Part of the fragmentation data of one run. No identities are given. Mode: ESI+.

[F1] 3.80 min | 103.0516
79.018, 50.0
88.023, 30.4
90.018, 45.9
97.028, 100.0

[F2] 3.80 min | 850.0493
175.036, 36.9
227.924, 35.1
320.923, 38.7
328.964, 38.7
441.995, 42.3
514.889, 37.8
575.000, 36.0
670.743, 53.2
678.794, 33.3
692.923, 34.2
693.989, 54.1
807.999, 100.0
808.997, 34.2
809.880, 36.0

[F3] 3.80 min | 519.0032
95.008, 51.7
181.922, 32.8
248.922, 33.6
307.881, 39.4
331.214, 33.6
337.101, 32.0
356.832, 32.0
380.871, 32.0
413.926, 45.9
425.189, 43.4
459.190, 37.7
461.941, 34.4
498.489, 50.8
507.493, 100.0

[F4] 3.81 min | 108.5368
86.505, 32.4
90.950, 30.3
97.518, 52.1
98.513, 100.0
98.666, 18.3
99.014, 33.8
105.015, 39.5

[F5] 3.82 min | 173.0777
103.048, 48.7
117.090, 34.4
128.106, 37.8
142.963, 24.4
155.083, 21.0
173.081, 100.0

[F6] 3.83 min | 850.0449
229.931, 32.9
245.058, 35.3
301.220, 38.3
320.965, 37.7
368.961, 27.5
400.846, 25.8
458.908, 26.3
486.770, 29.9
536.957, 29.9
678.007, 26.3
705.845, 30.5
787.085, 25.8
804.768, 25.1
808.005, 100.0

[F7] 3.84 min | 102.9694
79.020, 43.3
84.961, 50.6
88.023, 100.0
97.032, 68.9
98.032, 35.4

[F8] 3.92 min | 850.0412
175.987, 43.0
299.935, 44.5
327.980, 36.7
421.887, 33.6
429.076, 34.4
498.910, 34.4
529.800, 35.2
614.073, 42.2
641.058, 33.6
653.017, 36.7
774.985, 49.2
804.441, 38.3
807.999, 99.2
850.037, 100.0

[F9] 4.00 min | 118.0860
100.014, 8.2
118.087, 100.0

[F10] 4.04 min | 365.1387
117.090, 100.0
119.071, 84.5
202.107, 58.6
232.268, 32.7
251.069, 87.9
286.958, 36.2
317.871, 51.7
348.845, 58.6

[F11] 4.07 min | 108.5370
85.009, 10.9
96.008, 13.7
97.597, 9.9
98.513, 100.0

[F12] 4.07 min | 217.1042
90.975, 37.0
136.082, 36.3
151.940, 39.7
171.137, 50.7
182.046, 35.6
204.099, 43.1
217.107, 100.0

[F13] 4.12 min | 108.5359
86.009, 100.0
87.005, 57.9
98.026, 88.1
99.078, 38.2

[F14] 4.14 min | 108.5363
87.005, 94.8
96.011, 76.6
100.032, 100.0

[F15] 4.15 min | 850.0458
339.210, 30.7
401.149, 36.8
418.883, 48.2
490.747, 38.6
563.970, 40.4
643.214, 39.5
648.853, 37.7
653.078, 61.4
656.690, 31.6
697.016, 48.2
770.261, 68.4
807.992, 100.0
832.754, 43.0
850.048, 86.0

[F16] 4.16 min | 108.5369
86.005, 100.0
90.949, 94.1
96.007, 89.7
96.985, 75.0
98.898, 20.6
100.990, 98.5

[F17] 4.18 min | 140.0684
84.965, 32.9
102.975, 100.0
126.959, 34.3

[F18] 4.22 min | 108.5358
87.004, 45.0
87.537, 13.9
88.639, 9.1
96.011, 20.6
98.512, 100.0
98.534, 11.0
98.556, 7.2
98.643, 11.5
99.012, 12.9
99.533, 27.3

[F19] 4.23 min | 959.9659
140.067, 22.8
233.087, 20.5
288.921, 23.7
309.824, 18.7
340.934, 21.5
445.189, 20.1
477.934, 21.9
537.727, 16.9
642.701, 27.4
816.565, 17.8
849.909, 16.4
864.693, 16.9
898.829, 16.9
959.961, 100.0

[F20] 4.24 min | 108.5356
97.512, 30.0
98.014, 40.1
98.510, 100.0
105.013, 36.7

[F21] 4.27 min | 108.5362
89.374, 21.3
97.515, 30.9
98.515, 100.0
100.480, 5.8

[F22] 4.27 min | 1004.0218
173.083, 39.7
232.947, 35.3
350.842, 30.9
395.475, 32.3
410.830, 39.7
422.909, 32.3
524.961, 32.3
614.935, 40.4
643.920, 33.8
741.708, 44.1
749.367, 33.8
823.977, 35.3
850.940, 39.7
944.002, 100.0

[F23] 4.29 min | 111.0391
79.020, 23.1
87.003, 83.6
89.939, 28.4
96.013, 57.5
97.032, 34.3
99.012, 100.0
100.016, 8.2
100.030, 46.3

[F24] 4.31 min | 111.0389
96.995, 39.4
99.011, 100.0
102.032, 56.8
111.040, 49.2

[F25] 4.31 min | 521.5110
234.896, 29.8
246.916, 41.6
252.937, 32.0
282.871, 22.5
294.694, 35.4
330.975, 30.9
337.101, 25.9
415.906, 21.4
464.209, 21.9
498.484, 27.5
507.517, 100.0
511.030, 35.4
516.500, 30.3
519.101, 41.6

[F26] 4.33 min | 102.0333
79.016, 77.5
81.081, 57.1
84.959, 59.2
88.022, 100.0
89.029, 54.1
97.029, 83.7

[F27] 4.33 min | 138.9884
80.949, 53.0
107.889, 27.0
113.960, 39.1
116.967, 46.1
120.980, 100.0

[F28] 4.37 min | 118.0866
100.024, 15.1
118.086, 100.0

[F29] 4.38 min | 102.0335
79.018, 55.8
88.022, 100.0
88.036, 21.7
94.040, 41.3
97.028, 56.5

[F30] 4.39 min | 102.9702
88.024, 100.0
91.030, 92.7
97.030, 86.6

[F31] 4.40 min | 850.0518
161.018, 44.5
197.119, 42.8
277.921, 38.6
391.957, 47.9
432.922, 43.7
541.874, 38.6
564.990, 45.4
669.102, 39.5
735.053, 37.0
742.228, 43.7
792.001, 44.5
808.001, 100.0
809.020, 43.7
850.052, 52.9

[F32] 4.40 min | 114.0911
97.030, 12.7
114.091, 100.0

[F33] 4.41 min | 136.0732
135.042, 32.1
136.075, 100.0
136.091, 44.0

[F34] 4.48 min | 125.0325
84.961, 89.5
125.031, 100.0

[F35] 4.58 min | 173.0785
114.092, 40.3
132.108, 33.9
145.106, 48.4
157.092, 37.9
173.078, 100.0

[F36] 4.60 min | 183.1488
96.079, 32.9
102.947, 35.0
131.974, 39.2
133.993, 12.6
144.002, 32.2
156.137, 100.0
159.973, 19.6
160.978, 26.6
183.146, 53.1

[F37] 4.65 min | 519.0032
179.049, 49.2
187.948, 40.8
231.109, 45.8
302.990, 27.5
313.048, 60.0
317.021, 48.3
334.049, 30.8
334.918, 42.5
498.482, 49.2
499.004, 57.5
504.834, 40.8
507.494, 100.0
507.992, 42.5
510.046, 73.3

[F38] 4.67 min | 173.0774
130.966, 38.7
139.101, 31.3
149.947, 50.0
173.078, 100.0

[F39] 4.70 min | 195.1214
132.964, 47.9
133.083, 39.5
136.075, 42.8
152.939, 40.3
163.096, 69.7
195.124, 100.0

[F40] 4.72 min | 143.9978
84.959, 94.3
97.030, 81.2
99.082, 100.0
120.981, 62.3
125.989, 83.0

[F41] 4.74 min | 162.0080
84.957, 46.0
95.063, 59.3
105.031, 15.9
119.975, 44.2
120.981, 10.6
125.987, 94.7
126.990, 59.3
143.992, 42.5
144.972, 44.2
162.007, 100.0

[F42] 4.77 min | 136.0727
117.956, 49.1
136.072, 100.0

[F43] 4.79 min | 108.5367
87.004, 83.3
97.028, 100.0
100.048, 80.8
100.862, 34.6

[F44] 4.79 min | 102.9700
85.029, 91.9
88.020, 55.4
89.033, 32.4
92.044, 82.4
97.033, 100.0

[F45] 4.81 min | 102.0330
84.959, 71.4
88.023, 84.1
97.024, 100.0

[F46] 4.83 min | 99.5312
88.023, 100.0
99.531, 30.7

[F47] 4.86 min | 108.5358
86.007, 71.2
90.945, 56.2
96.009, 82.5
99.012, 100.0

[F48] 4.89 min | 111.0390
87.004, 100.0
88.026, 80.0
89.025, 89.2
97.026, 92.3
100.034, 92.3
107.949, 84.6

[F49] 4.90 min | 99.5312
87.002, 89.6
88.026, 100.0
98.028, 80.6

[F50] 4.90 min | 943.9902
177.009, 12.2
492.003, 12.8
518.467, 11.0
648.656, 17.1
659.214, 11.0
702.654, 11.3
739.057, 11.6
767.190, 11.0
790.575, 13.1
799.583, 11.0
832.720, 12.5
839.336, 14.1
864.979, 11.3
943.986, 100.0

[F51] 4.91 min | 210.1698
82.027, 59.1
90.975, 45.2
100.101, 59.1
152.004, 62.4
175.097, 100.0
192.168, 47.3
195.125, 79.6

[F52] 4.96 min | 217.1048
97.992, 62.4
157.042, 46.1
157.998, 13.7
173.077, 35.9
200.877, 23.9
217.108, 100.0

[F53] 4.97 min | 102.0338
79.017, 32.4
84.957, 23.2
88.023, 100.0
90.060, 12.0
90.964, 11.3
91.023, 46.5
97.027, 95.8
100.038, 38.7

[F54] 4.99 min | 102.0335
79.019, 52.3
88.025, 100.0
91.028, 25.0
97.027, 87.5
97.089, 9.1
100.033, 20.5

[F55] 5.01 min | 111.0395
87.499, 18.9
88.023, 20.5
89.506, 21.8
90.526, 40.7
97.273, 21.5
98.513, 71.1
99.011, 19.6
99.510, 17.3
99.531, 100.0
99.563, 8.7
101.028, 17.9
107.524, 18.6
108.517, 15.4
108.535, 26.6

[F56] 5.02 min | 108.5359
86.005, 73.6
87.004, 100.0
89.964, 24.1

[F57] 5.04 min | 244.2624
114.058, 16.2
125.033, 19.4
140.074, 22.7
184.905, 18.6
218.185, 4.0
219.965, 18.6
226.182, 21.9
244.261, 100.0

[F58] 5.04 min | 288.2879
106.088, 46.0
111.117, 21.3
170.010, 39.3
210.914, 40.0
220.939, 33.3
238.950, 42.0
264.079, 27.3
270.286, 25.3
270.832, 35.3
276.075, 27.3
288.288, 100.0

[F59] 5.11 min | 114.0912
94.044, 17.5
114.091, 100.0

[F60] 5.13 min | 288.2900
90.977, 21.2
140.071, 18.4
180.980, 24.3
228.872, 13.5
288.289, 100.0

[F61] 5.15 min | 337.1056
158.033, 5.5
207.100, 45.5
210.029, 34.5
221.069, 48.2
234.104, 39.1
234.933, 42.7
236.865, 44.6
240.274, 46.4
267.219, 40.0
277.192, 46.4
319.280, 42.7
321.992, 51.8
335.217, 43.6
337.109, 100.0

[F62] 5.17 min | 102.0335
79.020, 51.0
84.968, 36.4
87.933, 31.5
88.024, 100.0
97.028, 79.0

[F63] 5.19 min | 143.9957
84.962, 100.0
120.983, 53.2
121.965, 31.0

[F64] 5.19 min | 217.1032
80.951, 60.9
105.029, 33.1
128.929, 42.1
141.054, 30.1
154.052, 36.1
166.044, 46.6
169.994, 39.8
176.980, 30.8
217.105, 100.0

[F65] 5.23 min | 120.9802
79.017, 89.2
80.996, 71.6
102.032, 100.0
102.970, 97.3

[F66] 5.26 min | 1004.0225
84.915, 57.8
140.069, 68.8
249.067, 35.2
502.599, 32.0
586.810, 53.9
729.158, 41.4
795.692, 32.0
798.898, 32.8
828.600, 35.9
864.629, 32.0
896.208, 45.3
909.745, 57.0
944.001, 100.0
944.992, 65.6

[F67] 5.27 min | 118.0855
100.073, 31.9
118.087, 100.0

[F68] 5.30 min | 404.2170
175.020, 34.9
227.044, 31.0
233.074, 41.1
279.853, 52.7
288.918, 37.2
290.857, 46.5
305.056, 38.0
331.129, 42.6
332.139, 38.0
344.887, 41.9
354.197, 26.4
362.825, 31.8
387.193, 100.0
388.204, 36.4

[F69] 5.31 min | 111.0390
79.019, 66.9
87.002, 36.5
88.025, 53.9
90.926, 14.8
97.028, 100.0
98.032, 44.3
99.016, 53.0
99.052, 9.6
100.036, 43.5
102.994, 20.9
106.014, 59.1
109.032, 13.0

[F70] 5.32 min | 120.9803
79.020, 61.8
84.960, 100.0
88.022, 56.9
98.103, 18.6
111.040, 58.8

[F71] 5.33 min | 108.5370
77.998, 87.5
87.004, 84.7
89.964, 69.4
96.011, 100.0

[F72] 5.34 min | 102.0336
79.024, 46.0
88.022, 58.1
88.038, 8.1
88.084, 15.7
97.027, 100.0
100.032, 55.6

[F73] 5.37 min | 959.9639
253.096, 46.8
284.110, 44.0
366.934, 36.7
436.749, 46.8
437.210, 33.9
438.209, 37.6
653.735, 37.6
687.097, 37.6
694.846, 49.5
797.124, 34.9
801.924, 44.9
823.973, 36.7
957.981, 37.6
959.978, 100.0

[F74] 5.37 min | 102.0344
79.017, 57.5
85.029, 82.8
88.025, 100.0
97.029, 74.7

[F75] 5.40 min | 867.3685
90.979, 40.1
437.198, 29.2
437.813, 38.8
453.172, 100.0
454.167, 54.4
472.781, 30.6
562.810, 30.6
569.693, 29.2
574.905, 27.9
612.774, 43.5
662.102, 31.3
738.745, 32.6
759.760, 29.2
862.871, 39.5

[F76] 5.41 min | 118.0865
80.371, 35.6
113.968, 38.1
118.088, 100.0

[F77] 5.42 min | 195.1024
89.059, 34.3
135.042, 66.7
149.062, 56.5
167.076, 65.7
188.000, 37.0
195.105, 100.0

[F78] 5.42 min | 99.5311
88.023, 100.0
97.009, 61.7

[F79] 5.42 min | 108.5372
87.002, 100.0
90.949, 45.5
100.054, 93.9
105.015, 80.3

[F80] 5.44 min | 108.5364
87.002, 100.0
90.949, 89.6
98.862, 37.5

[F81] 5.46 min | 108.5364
87.008, 32.3
89.532, 5.4
97.511, 28.9
98.014, 27.0
98.511, 100.0
100.223, 12.7

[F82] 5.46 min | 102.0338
88.024, 100.0
88.085, 16.0
97.033, 51.9

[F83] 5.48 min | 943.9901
140.067, 9.5
190.022, 13.6
427.866, 9.1
437.201, 7.8
625.411, 8.2
679.411, 7.1
680.696, 9.3
722.896, 9.7
769.946, 7.3
831.814, 9.5
843.355, 8.2
857.989, 7.8
873.137, 7.3
943.988, 100.0

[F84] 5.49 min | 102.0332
79.018, 58.3
88.022, 100.0
97.025, 56.8
100.032, 12.1

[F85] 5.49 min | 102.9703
88.023, 38.6
97.028, 100.0
102.974, 22.3

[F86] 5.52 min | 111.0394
74.936, 55.0
74.994, 7.5
77.998, 78.8
88.024, 100.0
88.954, 83.7
91.072, 21.3
92.906, 11.2
96.011, 83.7
97.029, 80.0
100.028, 77.5
102.034, 80.0
107.936, 57.5
109.034, 80.0
111.036, 66.3

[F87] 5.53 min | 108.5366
87.004, 39.0
97.517, 27.8
98.511, 100.0

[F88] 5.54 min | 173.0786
172.077, 42.4
173.079, 100.0

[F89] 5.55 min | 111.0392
77.998, 66.2
87.000, 16.5
88.023, 100.0
91.030, 59.9
92.943, 50.4
94.038, 48.0
96.012, 41.7
97.029, 37.8
98.012, 46.5
99.016, 53.6
100.040, 21.3
100.933, 11.0
103.045, 11.8
103.880, 16.5

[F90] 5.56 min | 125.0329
89.966, 56.2
92.021, 85.0
104.026, 100.0
125.029, 52.1

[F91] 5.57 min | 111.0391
79.015, 9.4
87.004, 40.9
88.023, 75.7
96.011, 39.2
97.027, 100.0
97.111, 18.2
98.118, 7.7
98.969, 11.0
99.010, 29.3
100.034, 39.8
107.013, 38.7
109.038, 29.8

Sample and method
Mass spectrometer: maXis
Run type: blank
Method: C18 positive ESI, maXis Q-TOF
Study: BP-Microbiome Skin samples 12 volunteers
